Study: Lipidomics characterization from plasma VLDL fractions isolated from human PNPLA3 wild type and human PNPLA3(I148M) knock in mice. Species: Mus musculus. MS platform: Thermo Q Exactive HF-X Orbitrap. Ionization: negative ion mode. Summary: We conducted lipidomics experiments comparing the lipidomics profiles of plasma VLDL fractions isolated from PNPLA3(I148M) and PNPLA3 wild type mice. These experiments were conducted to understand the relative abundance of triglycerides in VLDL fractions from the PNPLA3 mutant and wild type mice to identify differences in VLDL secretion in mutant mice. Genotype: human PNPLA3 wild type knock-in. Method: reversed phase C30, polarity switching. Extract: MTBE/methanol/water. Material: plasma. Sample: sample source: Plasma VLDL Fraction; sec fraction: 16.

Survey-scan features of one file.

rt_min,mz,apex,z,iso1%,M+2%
0.21,248.9537,2.4e5,-,-,-
0.24,248.9006,5.2e5,-,-,-
0.24,248.9409,2.4e5,-,-,-
0.36,249.0422,4.1e5,-,-,-
0.48,248.8973,3.1e5,-,-,-
0.51,248.9536,2.2e5,-,-,-
0.54,230.0472,2.4e5,-,-,-
0.68,249.0465,5.3e5,-,-,-
0.77,357.1034,8.1e5,-,-,-
0.80,248.8978,4.4e5,-,-,-
0.86,315.0926,3.0e5,-,-,-
0.89,356.9011,1.1e6,1,5,44
0.89,312.9111,4.3e5,-,-,-
0.89,560.8763,2.7e5,-,-,-
0.96,346.8722,2.8e6,-,-,-
0.96,348.8699,2.2e6,-,-,-
0.96,350.8674,3.8e5,-,-,-
0.98,248.9042,4.4e5,-,-,-
0.99,201.8017,1.6e7,-,-,-
0.99,219.8915,2.8e6,-,-,-
0.99,221.8886,2.6e6,-,-,-
0.99,273.8275,1.6e6,-,-,-
0.99,275.8243,1.5e6,-,-,-
0.99,223.8857,8.0e5,-,-,-
0.99,277.8215,4.1e5,-,-,-
0.99,208.8364,3.3e5,-,-,-
1.01,205.8395,2.2e7,-,-,-
1.01,207.8364,2.1e7,-,-,-
1.01,257.8192,1.6e7,-,-,-
1.01,255.8223,1.5e7,-,-,-
1.01,209.8335,6.6e6,-,-,-
1.01,259.8160,6.2e6,-,-,-
1.01,297.8693,3.1e6,-,-,-
1.01,299.8664,2.9e6,-,-,-
1.01,215.8683,1.9e6,-,-,-
1.01,339.9164,1.7e6,-,-,-
1.01,341.9133,1.7e6,-,-,-
1.01,221.8515,1.3e6,1,27,104
1.01,203.8441,1.3e6,-,-,-
1.01,301.8633,1.1e6,-,-,-
